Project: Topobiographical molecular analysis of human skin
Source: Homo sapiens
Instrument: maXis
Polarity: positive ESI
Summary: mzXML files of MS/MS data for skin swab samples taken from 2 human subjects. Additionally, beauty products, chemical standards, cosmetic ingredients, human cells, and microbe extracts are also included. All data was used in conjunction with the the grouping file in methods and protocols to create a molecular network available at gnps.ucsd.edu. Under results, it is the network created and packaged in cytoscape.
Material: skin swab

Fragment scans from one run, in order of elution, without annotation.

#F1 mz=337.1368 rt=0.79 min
116.0399(0.389);136.9071(0.389);
137.0281(0.426);137.0608(0.389);
140.0000(0.389);157.0805(0.778);
162.0500(0.537);187.1454(0.407);
191.0717(0.482);230.9398(0.518);
235.0492(0.370);244.0906(0.389);
249.1647(0.555);257.0569(0.444);
257.2450(0.500);272.1680(1.000);
275.1431(0.444);279.1682(0.482);
284.6969(0.370);299.0649(0.426);
324.0768(0.444);335.2206(0.389)

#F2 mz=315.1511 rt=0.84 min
105.0323(0.480);109.0649(0.055);
137.0956(0.050);139.0089(0.063);
139.1215(0.063);148.8594(0.048);
149.0597(1.000);150.0628(0.211);
183.1120(0.060);183.9828(0.050);
184.0762(0.053);196.0844(0.063);
203.0985(0.053);204.0997(0.050);
212.0672(0.060);225.1031(0.058);
251.9500(0.058);253.0274(0.058);
270.0249(0.053);289.0445(0.058);
295.0827(0.050);313.0756(0.050)

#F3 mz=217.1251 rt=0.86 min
105.0316(0.750);110.0681(0.357);
111.0402(0.339);113.0610(0.285);
116.0635(0.357);117.0768(0.553);
130.0688(0.393);132.0971(0.482);
136.0941(0.339);137.0956(0.375);
139.0723(0.446);153.0883(0.393);
156.0646(0.357);159.0847(0.375);
176.0814(0.535);184.1194(0.321);
187.0230(0.428);197.0391(0.357);
201.1084(1.000)

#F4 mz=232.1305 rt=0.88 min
85.0102(0.033);93.0453(0.029);
94.0639(0.071);95.0586(0.052);
95.0855(0.034);105.0004(0.038);
105.0360(0.060);114.0927(0.031);
143.0751(0.032);144.1029(0.088);
145.0799(0.033);167.0813(0.051);
173.0807(0.178);185.0515(0.032);
187.1182(0.038);188.1185(1.000);
189.1203(0.073);190.0453(0.031);
196.1179(0.032);208.0530(0.036);
217.1030(0.053);225.1062(0.032)

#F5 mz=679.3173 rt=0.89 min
125.0700(0.061);129.0933(0.058);
217.1120(0.053);241.9952(0.064);
246.1390(0.072);248.1270(0.072);
337.1047(0.400);338.1110(0.211);
347.2121(0.058);363.2050(0.072);
365.1375(1.000);365.1917(0.053);
366.1352(0.131);367.1414(0.117);
367.2214(0.053);451.8528(0.064);
526.9987(0.069);577.8830(0.086);
578.8680(0.053);667.3268(0.056);
674.7902(0.064)

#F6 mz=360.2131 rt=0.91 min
82.9820(0.045);97.9530(0.048);
105.0332(0.335);107.0481(0.048);
111.0464(0.050);163.0752(1.000);
164.0778(0.139);199.1140(0.065);
202.0851(0.053);202.1472(0.048);
215.1416(0.045);222.0587(0.045);
238.0276(0.055);249.1615(0.074);
277.0295(0.048);282.1361(0.055);
296.0945(0.069);298.8998(0.053);
299.0820(0.045);299.1233(0.045);
344.1805(0.048);349.0780(0.048)

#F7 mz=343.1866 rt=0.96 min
105.0335(0.337);110.0680(0.083);
141.1008(0.073);143.1107(0.087);
151.0531(0.076);163.0755(1.000);
164.0785(0.118);165.0820(0.069);
176.0933(0.090);182.8885(0.083);
188.0331(0.080);190.0644(0.073);
191.0580(0.090);210.0624(0.101);
223.9828(0.080);224.1436(0.076);
245.1043(0.069);246.0515(0.073);
251.0040(0.094);267.1577(0.069);
278.0895(0.076);334.1838(0.076)

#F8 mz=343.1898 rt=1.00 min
105.0084(0.063);105.0328(0.519);
106.0368(0.069);107.0476(0.069);
110.0711(0.069);120.0776(0.072);
141.0181(0.069);145.9865(0.066);
157.0896(0.127);163.0749(1.000);
164.0507(0.066);164.0772(0.121);
169.0453(0.069);173.0470(0.107);
185.1664(0.066);187.0284(0.066);
197.0776(0.066);240.0350(0.066);
247.1481(0.066);268.0652(0.075);
270.1004(0.072);327.1084(0.066)

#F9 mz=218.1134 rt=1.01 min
95.0835(0.278);110.0951(0.278);
120.0644(0.347);122.0728(0.333);
125.0943(0.291);130.0732(0.305);
131.0609(0.319);132.0672(0.347);
135.0799(0.278);145.0757(0.861);
146.0393(0.291);147.1178(0.319);
149.0632(0.305);155.0626(0.347);
174.1029(1.000);183.1412(0.333);
185.0847(0.361);189.0979(0.291);
194.9471(0.389);199.1421(0.291);
200.9785(0.361);202.1133(0.347)

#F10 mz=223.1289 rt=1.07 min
91.0536(0.109);102.8557(0.075);
103.0531(0.109);105.0344(0.099);
119.0492(0.078);119.0860(0.082);
120.0797(0.463);137.0968(0.095);
150.0626(0.116);154.0886(0.099);
156.9774(0.078);161.0971(0.085);
166.0854(1.000);177.0629(0.092);
177.1009(0.265);185.0098(0.088);
203.0227(0.082);206.0815(0.085);
207.0875(0.082);208.1016(0.092);
219.9482(0.088);223.1280(0.146)

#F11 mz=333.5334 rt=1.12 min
96.0886(0.060);105.0346(0.192);
110.0767(0.053);117.0947(0.058);
129.1032(0.095);137.1399(0.053);
149.0593(1.000);150.0632(0.231);
167.1159(0.060);169.9863(0.053);
171.0752(0.097);189.0844(0.118);
199.0604(0.053);217.0841(0.090);
251.1774(0.055);271.1576(0.060);
275.1630(0.062);280.1273(0.088);
314.1711(0.115);315.1212(0.099);
318.1410(0.055);327.8401(0.072)

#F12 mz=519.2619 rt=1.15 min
118.0649(0.101);125.0678(0.040);
132.0801(0.055);142.0646(0.055);
143.0728(0.050);144.0798(0.114);
146.0604(0.385);147.0625(0.047);
155.0603(0.036);159.0917(0.169);
160.0743(0.057);188.0704(0.810);
189.0723(0.085);204.8590(0.040);
205.0967(1.000);206.1008(0.125);
264.0794(0.036);335.2025(0.036);
337.1028(0.038);348.1130(0.034);
469.0291(0.045);498.4844(0.036)

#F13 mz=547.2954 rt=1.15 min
107.0888(0.039);109.1397(0.042);
118.0663(0.064);142.0652(0.074);
144.0811(0.108);146.0601(0.368);
159.0965(0.057);170.0601(0.054);
188.0698(0.740);188.8248(0.042);
189.0720(0.120);205.0970(1.000);
206.1017(0.101);207.1026(0.044);
246.9226(0.040);337.1058(0.143);
338.1033(0.042);365.1385(0.064);
446.8961(0.051);500.4834(0.042);
527.0194(0.044);535.7438(0.039)

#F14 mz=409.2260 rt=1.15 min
104.0490(0.059);115.0525(0.062);
118.0665(0.230);132.0879(0.055);
140.0447(0.055);144.0830(0.195);
146.0599(0.677);147.0639(0.081);
159.0900(0.093);170.0593(0.059);
186.0726(0.069);187.7743(0.055);
188.0704(0.940);189.0716(0.287);
203.0757(0.095);205.0972(1.000);
206.0994(0.192);207.0533(0.057);
225.0943(0.055);226.0708(0.059);
328.0190(0.062);369.2054(0.059)

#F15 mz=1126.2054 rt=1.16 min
132.0840(0.029);143.0728(0.024);
144.0817(0.043);144.8525(0.032);
146.0596(0.119);147.0650(0.031);
159.0909(0.064);170.0587(0.033);
188.0704(0.986);189.0721(0.148);
199.7628(0.027);205.0975(1.000);
206.0995(0.173);207.1020(0.043);
527.4553(0.030);565.9789(0.029);
656.4771(0.024);677.9737(0.060);
789.9869(0.049);922.0121(0.620);
923.0114(0.149);924.0141(0.035)

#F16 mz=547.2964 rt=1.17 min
110.8873(0.042);115.9586(0.049);
117.0654(0.065);118.0656(0.150);
132.0770(0.042);143.0673(0.042);
144.0785(0.078);146.0601(0.717);
153.1006(0.046);159.0912(0.082);
188.0694(0.937);189.0729(0.179);
193.1056(0.049);205.0970(1.000);
206.0985(0.230);211.9486(0.046);
221.1147(0.042);276.1435(0.044);
337.0991(0.165);338.1088(0.049);
365.1379(0.057);526.9942(0.051)

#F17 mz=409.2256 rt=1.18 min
118.0637(0.183);118.0880(0.073);
119.0668(0.081);130.0616(0.073);
132.0834(0.105);141.0064(0.067);
141.9714(0.078);144.0805(0.189);
146.0600(0.392);147.0613(0.090);
147.0914(0.076);155.0776(0.073);
170.0596(0.131);171.0639(0.087);
188.0699(0.840);189.0727(0.093);
205.0975(1.000);206.1031(0.215);
247.1383(0.073);302.1090(0.078);
381.0819(0.067);390.1402(0.099)

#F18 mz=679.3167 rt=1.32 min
193.0004(0.080);203.0188(0.080);
215.0133(0.087);237.0500(0.083);
261.1374(0.083);270.9801(0.072);
291.0320(0.080);316.1225(0.087);
318.9960(0.072);337.1052(0.826);
338.1062(0.127);339.1072(0.123);
344.1324(0.087);365.1337(1.000);
366.1399(0.290);369.1248(0.069);
397.8832(0.080);495.4071(0.083);
525.5249(0.072);550.6322(0.076);
567.2443(0.069);675.5387(0.083)

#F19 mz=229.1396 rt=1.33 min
105.0328(0.079);116.0721(0.261);
118.0858(0.745);119.0926(0.088);
128.9476(0.072);129.0932(0.072);
131.0889(0.076);132.0742(0.072);
138.0845(0.076);139.0954(0.082);
144.0733(0.072);149.0590(0.481);
149.1239(0.072);169.0827(0.094);
182.0531(0.072);182.9315(0.079);
183.1121(1.000);183.1413(0.072);
184.1180(0.220);193.1228(0.085);
213.0847(0.076);227.1727(0.283)

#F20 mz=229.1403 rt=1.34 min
95.0486(0.033);96.9598(0.033);
105.0332(0.041);116.0700(0.098);
118.0862(0.436);139.0910(0.036);
146.0249(0.047);149.0610(0.175);
151.1069(0.036);155.1174(0.085);
160.9988(0.038);175.1222(0.041);
183.0068(0.041);183.1128(1.000);
184.1141(0.150);194.9750(0.046);
204.0685(0.034);210.0682(0.036);
211.1044(0.056);216.0467(0.036);
225.0942(0.034);227.0913(0.078)

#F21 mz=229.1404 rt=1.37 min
103.0555(0.042);105.0410(0.044);
116.0697(0.105);118.0863(0.330);
134.9436(0.046);149.0593(0.109);
155.0280(0.042);155.1175(0.067);
165.0658(0.053);167.1055(0.050);
168.9922(0.046);169.0930(0.042);
172.1290(0.044);183.0848(0.055);
183.1131(1.000);183.1709(0.053);
184.1179(0.071);185.1216(0.046);
211.0780(0.042);211.1144(0.109);
217.0649(0.042);227.1842(0.044)

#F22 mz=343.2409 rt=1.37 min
105.0341(0.086);106.0363(0.048);
145.1013(0.023);146.0682(0.020);
151.0603(0.020);163.0744(0.265);
164.0792(0.050);181.0773(0.021);
183.0991(1.000);184.1030(0.113);
185.1054(0.020);325.0940(0.025);
341.1807(0.029)

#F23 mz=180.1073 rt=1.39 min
94.9381(0.139);107.0887(0.139);
108.9989(0.159);114.9586(0.152);
115.0034(0.166);118.0437(0.139);
125.0951(0.550);126.0502(0.179);
134.1755(0.146);137.0246(0.265);
141.9610(0.265);143.1056(1.000);
144.1079(0.139);152.0591(0.172);
159.0884(0.166);159.9685(0.152);
162.0778(0.166);168.9664(0.146);
170.0640(0.172);170.0821(0.146);
171.0882(0.669);173.0459(0.199)

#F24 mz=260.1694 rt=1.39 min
80.0594(0.063);105.0308(0.063);
125.0970(0.063);136.0337(0.060);
139.0581(0.060);141.0322(0.065);
143.1117(0.180);144.0637(0.068);
144.1060(0.063);151.0677(0.075);
156.0421(0.068);156.1042(0.093);
160.9886(0.060);162.0797(0.083);
172.0880(0.070);180.0901(1.000);
195.0443(0.070);199.0672(0.258);
244.1182(0.063);245.0678(0.063);
245.1353(0.073);258.1639(0.100)

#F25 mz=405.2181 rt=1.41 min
113.0310(0.093);122.0706(0.078);
123.0152(0.097);137.0280(0.072);
141.0207(0.143);149.0923(0.075);
155.0390(0.162);173.0459(0.112);
181.0501(0.165);188.0685(0.090);
199.0654(0.206);215.0920(0.075);
227.0599(0.078);233.0779(0.075);
244.9518(0.075);245.0695(1.000);
246.0762(0.140);247.0928(0.109);
263.0787(0.343);322.0467(0.078);
341.1566(0.084);359.1762(0.237)

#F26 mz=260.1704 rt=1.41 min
107.0852(0.107);127.0881(0.099);
132.1002(0.123);133.0998(0.095);
137.0257(0.099);143.1034(0.206);
143.9706(0.099);146.1210(0.119);
157.9680(0.095);162.0803(0.177);
171.0842(0.173);180.0904(1.000);
181.0534(0.156);182.0872(0.115);
189.1061(0.103);199.0628(0.198);
199.1060(0.206);200.1113(0.198);
216.9594(0.107);217.0753(0.111);
224.0155(0.095);245.0687(0.247)

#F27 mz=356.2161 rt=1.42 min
91.0518(0.449);93.0433(0.490);
97.1087(0.429);105.0391(0.469);
105.0737(0.469);110.0722(1.000);
125.0976(0.551);129.8647(0.408);
163.0713(0.633);183.0979(0.449);
195.0639(0.449);205.0098(0.490);
226.0140(0.449);231.0244(0.429);
245.0701(0.490);248.0831(0.449);
295.1681(0.510);310.1753(0.776);
322.1432(0.449);325.1049(0.469);
339.1199(0.877);339.6694(0.469)

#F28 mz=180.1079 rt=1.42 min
91.0290(0.123);97.9688(0.112);
98.0849(0.129);100.0361(0.140);
100.9570(0.112);108.9968(0.123);
123.0458(0.162);125.0979(0.229);
130.0211(0.140);132.0011(0.117);
136.0709(0.117);137.9957(0.129);
140.8341(0.117);143.1064(1.000);
144.1084(0.184);154.0616(0.140);
159.9710(0.156);162.0793(0.296);
165.0860(0.112);171.0843(0.503);
178.0327(0.123);178.0831(0.134)

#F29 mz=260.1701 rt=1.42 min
108.0911(0.107);113.0565(0.096);
125.0960(0.188);132.1027(0.148);
143.1085(0.089);144.1068(0.078);
151.0605(0.081);171.0898(0.085);
173.0460(0.081);174.0571(0.107);
176.1171(0.122);180.0885(1.000);
181.0914(0.129);199.0637(0.162);
199.1076(0.148);201.1450(0.096);
243.0292(0.221);243.1627(0.078);
245.0720(0.125);258.1277(0.096);
258.1659(0.133);258.2448(0.081)

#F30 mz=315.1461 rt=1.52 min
105.0329(0.384);120.0928(0.055);
121.0644(0.060);134.9644(0.065);
149.0597(1.000);149.0899(0.055);
150.0592(0.180);151.0654(0.098);
174.0282(0.055);184.0897(0.055);
187.0692(0.055);202.1275(0.065);
206.0388(0.065);218.0445(0.055);
273.0233(0.060);293.0308(0.060);
295.1852(0.060);313.1439(0.055);
315.1419(0.055)

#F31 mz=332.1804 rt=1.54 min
79.9616(0.057);104.9371(0.062);
105.0340(0.162);106.0399(0.051);
108.9984(0.054);141.0559(0.057);
149.0597(1.000);150.0629(0.259);
153.0292(0.057);163.0716(0.057);
173.0930(0.089);176.0326(0.062);
203.1010(0.070);218.0856(0.062);
222.0972(0.070);245.0638(0.057);
260.9415(0.057);261.1085(0.065);
283.0218(0.065);285.1566(0.065);
313.1916(0.057);330.0927(0.057)

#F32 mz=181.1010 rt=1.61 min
97.9665(0.347);105.0309(0.449);
107.0538(0.449);107.0909(0.408);
110.0243(0.531);123.0466(0.551);
128.0427(0.510);131.0525(0.388);
138.1196(0.388);139.0149(0.428);
141.9571(1.000);147.1203(0.428);
148.0454(0.469);149.0511(0.469);
153.0194(0.388);155.0669(0.531);
163.1327(0.408);165.0689(0.551);
165.0884(0.531);173.0434(0.428);
179.0698(0.816);179.1035(0.388)

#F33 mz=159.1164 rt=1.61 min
95.0849(0.128);95.9678(0.070);
97.0658(0.588);97.9704(0.075);
98.0726(0.070);111.0800(0.067);
113.0917(0.072);116.9790(0.058);
117.0510(0.055);123.0806(0.162);
124.0891(0.067);126.0458(0.072);
126.9695(0.064);130.0650(0.061);
131.0844(0.072);139.0676(0.119);
140.9946(0.070);141.0908(1.000);
141.9595(0.061);142.0931(0.101);
157.0834(0.052)

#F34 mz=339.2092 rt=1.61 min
108.1449(0.043);121.0382(0.047);
122.0422(0.045);163.0739(0.073);
179.0742(0.045);181.0835(0.673);
182.0882(0.196);183.0987(0.103);
184.1033(0.041);208.0974(0.041);
249.0580(0.045);250.0474(0.049);
267.0084(0.043);276.1501(0.049);
277.1223(0.049);292.1595(0.043);
304.2034(0.047);311.1928(0.088);
313.0299(0.041);315.1725(0.056);
321.1057(0.080);337.1040(1.000)

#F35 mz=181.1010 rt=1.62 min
97.9688(0.673);105.0329(0.449);
117.0646(0.408);119.0253(0.449);
121.0294(0.429);121.0631(0.429);
122.9532(0.429);123.0444(0.878);
125.9833(0.469);137.0956(0.408);
138.0518(0.510);141.9613(0.653);
144.8404(0.469);153.0538(0.510);
158.0430(0.469);159.0394(0.571);
159.9673(0.429);165.0695(0.837);
165.0914(0.429);169.0957(0.429);
173.0459(1.000);179.1061(0.918)

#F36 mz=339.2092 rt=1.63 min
105.0329(0.051);121.0401(0.090);
138.0704(0.053);141.1150(0.044);
149.0948(0.057);169.0491(0.046);
174.0859(0.069);181.0817(0.720);
183.0978(0.090);208.0988(0.051);
214.9580(0.051);215.0688(0.060);
221.0761(0.046);222.9930(0.048);
231.0244(0.046);256.0823(0.067);
258.1962(0.064);261.9253(0.051);
265.0721(0.053);322.1222(0.051);
323.0788(0.048);337.1045(1.000)

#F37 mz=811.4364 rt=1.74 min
110.0713(1.000);112.0734(0.299);
122.0706(0.247);171.0760(0.402);
183.1122(0.258);211.1114(0.247);
218.0973(0.392);239.1133(0.846);
241.0814(0.278);258.1131(0.247);
334.0421(0.237);335.0713(0.268);
354.1336(0.237);377.1637(0.247);
433.0580(0.258);452.0893(0.237);
465.2385(0.247);472.2208(0.371);
508.2484(0.320);609.5553(0.278);
627.2314(0.247);732.0207(0.258)

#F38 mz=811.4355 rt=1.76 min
102.0728(0.144);110.0711(1.000);
111.0695(0.144);119.0644(0.156);
125.0712(0.144);211.1062(0.216);
221.1069(0.192);222.0795(0.222);
232.1227(0.168);239.1134(0.497);
241.0813(0.239);262.1248(0.257);
267.1140(0.245);360.1274(0.156);
368.1629(0.156);377.1497(0.186);
382.1031(0.156);508.2449(0.245);
570.9395(0.150);698.2640(0.156);
761.5342(0.150);809.3797(0.192)

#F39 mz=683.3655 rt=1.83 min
110.0707(0.800);113.0755(0.271);
152.9898(0.306);156.0794(0.306);
185.1216(0.259);207.1275(0.259);
211.0578(0.271);239.1249(0.271);
337.1053(0.447);338.1116(0.671);
363.8795(0.306);365.1361(1.000);
366.1430(0.400);367.1426(0.588);
392.9568(0.271);425.1746(0.271);
449.1726(0.318);546.6457(0.306);
562.2924(0.282);583.0131(0.282);
645.0994(0.271);681.6351(0.400)

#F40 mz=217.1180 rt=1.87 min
90.0415(0.047);99.0423(0.043);
106.0369(0.055);110.0727(0.086);
117.0682(0.073);126.0637(0.073);
128.0502(0.059);129.0526(0.053);
130.0607(0.045);138.0682(0.043);
139.0757(0.106);141.0660(0.043);
143.0730(0.141);144.0811(1.000);
145.0869(0.147);146.0866(0.045);
156.0762(0.079);179.0060(0.051);
188.0790(0.049);199.0899(0.051);
201.1112(0.059);215.0951(0.045)

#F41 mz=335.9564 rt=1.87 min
110.0711(1.000);112.0398(0.279);
129.1023(0.567);134.0822(0.317);
149.0602(0.414);150.0627(0.385);
160.9805(0.250);165.0914(0.250);
169.0983(0.260);186.1214(0.346);
242.1316(0.423);252.1329(0.461);
268.0361(0.260);280.1244(0.548);
303.9087(0.279);320.1586(0.346);
323.8478(0.279);326.9287(0.298);
330.8447(0.298);331.6690(0.760);
331.9212(0.289);334.1534(0.404)

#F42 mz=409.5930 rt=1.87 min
111.0654(0.468);129.0999(0.915);
130.0983(0.490);134.0375(0.510);
173.1271(0.617);195.1067(0.510);
197.1003(0.617);198.0354(0.490);
198.0774(0.490);198.1026(0.490);
198.1233(0.510);214.1283(0.532);
225.1113(1.000);226.1007(0.510);
258.1484(0.532);286.1816(0.532);
305.6860(0.510);325.1014(0.490);
354.1808(0.490);363.2087(0.510);
401.2180(0.510);406.3682(0.575)

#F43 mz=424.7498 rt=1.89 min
113.0734(0.164);180.2174(0.164);
188.1013(0.164);202.0825(0.388);
217.0961(0.285);225.1105(0.467);
240.0997(0.212);273.0823(0.188);
277.1785(0.164);304.1568(0.242);
330.1867(0.176);381.1942(0.182);
381.6948(0.170);381.8273(0.224);
414.1654(0.164);415.1960(0.327);
415.7016(1.000);416.1980(0.612);
416.6971(0.267);417.2498(0.364);
420.6768(0.164);422.7035(0.176)

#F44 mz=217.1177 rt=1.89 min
99.0434(0.079);105.0331(0.089);
111.0758(0.082);115.0578(0.220);
116.0592(0.072);118.0685(0.102);
127.0571(0.072);132.0810(0.082);
139.0715(0.164);143.0721(0.184);
144.0805(1.000);145.0840(0.191);
146.0850(0.082);151.9979(0.082);
156.0773(0.069);158.0872(0.079);
170.9676(0.069);171.0924(0.072);
173.1061(0.102);180.8399(0.079);
183.1017(0.128);215.0793(0.076)

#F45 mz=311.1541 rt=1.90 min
93.0422(0.099);94.0741(0.061);
96.0671(0.058);109.0627(0.061);
121.0403(0.251);139.0557(0.061);
163.0690(0.056);165.0121(0.058);
173.1505(0.056);175.1078(0.061);
185.0188(0.066);188.0521(0.078);
199.0887(0.063);215.1445(0.056);
255.1380(0.056);264.1179(0.073);
275.1166(0.058);292.1559(0.084);
293.1119(1.000);294.1156(0.253);
309.0951(0.119);309.1492(0.104)

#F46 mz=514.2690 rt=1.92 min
93.0420(0.189);110.0690(0.253);
130.0494(0.258);148.0593(0.691);
149.0591(0.147);183.1144(0.378);
235.0921(1.000);239.1128(0.249);
264.1132(0.198);298.1405(0.152);
313.1302(0.198);316.1790(0.166);
326.1381(0.267);351.1427(0.184);
363.1629(0.221);487.8990(0.152);
490.2303(0.217);496.7023(0.143);
505.2186(0.525);505.7099(0.571);
506.2096(0.180);506.6939(0.235)

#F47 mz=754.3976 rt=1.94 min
147.0744(0.532);167.0772(0.553);
282.1055(0.575);365.1400(0.639);
415.6836(0.745);417.6764(0.575);
448.2502(0.596);466.1996(0.766);
490.2252(0.575);565.5408(0.596);
637.3154(0.617);653.2488(1.000);
664.2941(0.766);680.2667(0.724);
687.6440(0.681);691.2794(0.872);
706.1017(0.575);710.2809(0.894);
739.0307(0.788);739.9877(0.553);
751.0160(0.639);752.7421(0.553)

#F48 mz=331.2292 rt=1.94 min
105.0326(0.147);115.0546(0.105);
115.0844(0.093);149.0605(1.000);
150.0615(0.205);168.1094(0.101);
177.0841(0.093);188.0710(0.132);
197.1223(0.132);199.0936(0.163);
209.0722(0.093);223.1177(0.105);
227.1338(0.105);239.0440(0.116);
250.1605(0.132);259.0947(0.093);
263.8175(0.112);265.1562(0.116);
278.1618(0.116);284.1602(0.109);
288.7903(0.109);313.1409(0.109)

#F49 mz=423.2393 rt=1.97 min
119.0500(0.052);120.0818(0.066);
123.0433(0.280);139.0387(0.394);
153.0562(0.050);181.0468(0.047);
189.0511(0.054);212.0294(0.048);
213.1136(0.045);223.0949(0.660);
224.0958(0.100);225.1094(0.503);
226.1129(0.082);227.0798(0.045);
234.0837(0.045);291.0865(1.000);
292.0867(0.127);292.1184(0.066);
293.0912(0.050);322.1573(0.050);
415.2376(0.048);417.1888(0.050)

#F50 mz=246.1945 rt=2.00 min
93.8871(0.415);114.0883(0.396);
118.0706(0.434);127.0724(0.510);
132.0992(0.962);144.1019(0.472);
160.9911(0.754);176.0510(0.396);
183.0363(0.528);184.0977(0.528);
185.0215(0.491);187.0926(1.000);
188.1000(0.415);190.0094(0.472);
195.0387(0.528);195.0776(0.453);
199.1140(0.472);199.1855(0.717);
202.1358(0.528);206.0444(0.453);
211.0984(0.434);214.1366(0.434)

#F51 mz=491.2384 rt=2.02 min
105.0308(0.093);110.0697(0.089);
123.0440(0.201);139.0411(0.166);
147.0436(0.317);148.0492(0.093);
165.0504(0.089);183.1009(0.104);
228.1289(0.093);291.0865(1.000);
292.0893(0.239);294.1031(0.089);
304.1823(0.089);309.9836(0.089);
360.2135(0.093);380.2863(0.089);
397.1934(0.096);425.8718(0.089);
441.4648(0.089);462.2069(0.093);
488.9274(0.124);489.1780(0.093)

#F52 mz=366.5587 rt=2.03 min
91.0517(0.500);94.0645(0.568);
107.0846(0.477);110.0689(0.750);
111.0527(0.591);120.0841(0.500);
124.0713(0.477);152.0714(0.523);
159.1121(0.500);163.0871(0.614);
171.0820(0.682);181.0806(0.500);
199.0691(0.500);232.1136(0.523);
235.1192(0.568);272.0843(0.568);
288.3045(0.500);292.1695(0.523);
321.3157(0.682);350.1710(0.546);
364.1944(1.000);364.6689(0.500)

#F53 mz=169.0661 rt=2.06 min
93.0318(0.141);97.0655(0.077);
107.9526(0.059);108.9175(0.064);
109.0287(0.245);109.0663(0.085);
110.0318(0.059);111.0066(0.181);
121.0600(0.064);123.0413(0.064);
125.0581(0.165);126.0314(0.259);
132.0627(0.061);139.0417(0.107);
141.0543(1.000);142.0578(0.152);
146.0417(0.061);149.9627(0.099);
151.0369(0.117);157.0472(0.061);
167.0636(0.107);167.1134(0.061)

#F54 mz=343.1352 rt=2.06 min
105.0337(0.570);110.0705(0.076);
120.0710(0.080);122.0553(0.083);
126.0547(0.073);136.0752(0.083);
138.0307(0.143);156.0596(0.096);
158.0130(0.089);159.0780(0.080);
163.0743(1.000);164.0773(0.178);
165.0198(0.080);181.0487(0.646);
182.0547(0.105);193.0475(0.312);
225.0196(0.076);246.0764(0.086);
304.6750(0.076);325.0884(0.121);
329.1758(0.124);332.6843(0.080)

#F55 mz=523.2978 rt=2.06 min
130.0437(0.279);181.1261(0.279);
207.0969(0.279);208.0930(0.291);
232.0863(0.302);233.0809(0.279);
255.0968(0.279);337.1029(1.000);
343.7047(0.349);350.6884(0.291);
365.1703(0.279);386.1814(0.291);
399.1494(0.314);400.2188(0.291);
403.2276(0.291);406.1956(0.302);
432.1688(0.349);437.2144(0.291);
505.7452(0.453);515.2170(0.825);
519.5052(0.337);521.2264(0.395)

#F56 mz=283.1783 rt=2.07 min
110.0701(0.357);125.0588(0.375);
130.0483(0.357);133.0907(0.393);
136.0615(0.375);173.0014(0.429);
182.0773(0.429);198.0017(0.393);
207.1132(0.464);224.1048(0.429);
226.1142(0.554);229.1273(0.500);
233.0718(0.393);238.2178(0.375);
239.0102(0.375);251.0875(0.464);
251.1363(0.375);265.1413(1.000);
267.1194(0.875);268.0554(0.429);
273.0691(0.518);281.1430(0.732)

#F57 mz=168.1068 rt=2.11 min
94.0365(0.045);106.0378(0.039);
111.0044(0.052);112.0464(0.080);
117.0909(0.251);121.0498(0.067);
123.0413(0.063);125.9855(0.063);
129.0592(0.039);131.1052(0.332);
132.0604(0.044);139.0701(0.039);
142.0711(0.050);147.0333(0.083);
148.0864(0.042);149.0558(0.069);
149.1170(1.000);150.1200(0.205);
157.0198(0.044);159.0895(0.042);
165.9918(0.044);166.1444(0.066)

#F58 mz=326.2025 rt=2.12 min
93.0471(0.444);100.0699(0.482);
109.0648(0.371);110.0701(0.611);
120.0601(0.444);121.0425(0.371);
152.9603(0.389);155.1096(0.482);
156.0744(0.371);163.0538(0.389);
167.1980(0.500);168.0904(1.000);
169.0749(0.444);209.0751(0.426);
253.1506(0.408);259.0242(0.444);
280.1627(1.000);281.1644(0.611);
285.1934(0.389);285.2758(0.519);
286.2790(0.389);308.1772(0.537)

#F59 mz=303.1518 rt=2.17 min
94.0431(0.042);122.0356(0.187);
123.9141(0.041);129.9916(0.036);
136.8954(0.036);137.0592(1.000);
138.0617(0.134);147.0430(0.036);
164.1041(0.036);171.1138(0.038);
182.0692(0.045);213.0446(0.039);
219.0114(0.039);220.0514(0.038);
239.0625(0.036);253.0795(0.082);
271.0980(0.044);273.1074(0.112);
275.1232(0.036);276.1267(0.039);
280.0192(0.036);283.1549(0.060)

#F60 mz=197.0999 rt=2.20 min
94.0317(0.031);105.0306(0.039);
105.0696(0.031);107.0558(0.034);
108.0208(0.063);110.0096(0.029);
110.0361(0.062);110.9836(0.030);
121.0600(0.030);125.0600(0.393);
125.0959(0.035);126.0661(0.032);
137.0951(0.031);151.0042(0.030);
151.0392(1.000);151.0753(0.048);
152.0428(0.053);154.1158(0.030);
156.0397(0.034);168.0759(0.034);
179.0710(0.554);180.0733(0.047)

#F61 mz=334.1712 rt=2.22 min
88.0358(0.124);94.0419(0.099);
105.0324(0.154);115.0533(0.141);
118.0659(0.127);122.0355(0.305);
123.0438(0.179);137.0593(1.000);
138.0625(0.201);144.0812(0.109);
146.0589(0.146);149.0589(0.640);
159.0931(0.109);167.0701(0.841);
168.0719(0.149);188.0705(0.980);
189.0704(0.218);205.0971(0.528);
206.0981(0.127);225.1013(0.186);
303.1188(0.159);317.1122(0.151)

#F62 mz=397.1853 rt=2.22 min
120.0806(0.676);136.0824(0.811);
165.0199(0.649);183.0391(0.730);
185.0433(0.892);187.1263(0.622);
201.0717(0.622);221.1294(0.703);
227.0614(0.595);244.1341(0.649);
251.1249(1.000);252.1270(0.595);
271.0905(0.676);277.1123(0.595);
296.0980(0.622);329.0980(0.730);
329.1795(0.649);336.1788(0.595);
338.1613(0.595);349.1004(0.649);
394.1680(0.676);394.2058(0.730)

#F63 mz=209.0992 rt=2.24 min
91.0499(0.203);105.0362(0.252);
108.0891(0.175);109.1023(0.189);
113.0607(0.182);120.0319(0.175);
133.0976(0.161);137.0584(0.161);
147.1179(0.175);149.0593(0.434);
149.0973(0.161);150.0675(0.161);
153.0868(0.161);154.0567(0.203);
161.0922(0.238);166.0227(0.161);
178.0623(1.000);179.0408(0.168);
181.0869(0.203);186.1105(0.196);
194.0562(0.825);195.0631(0.308)
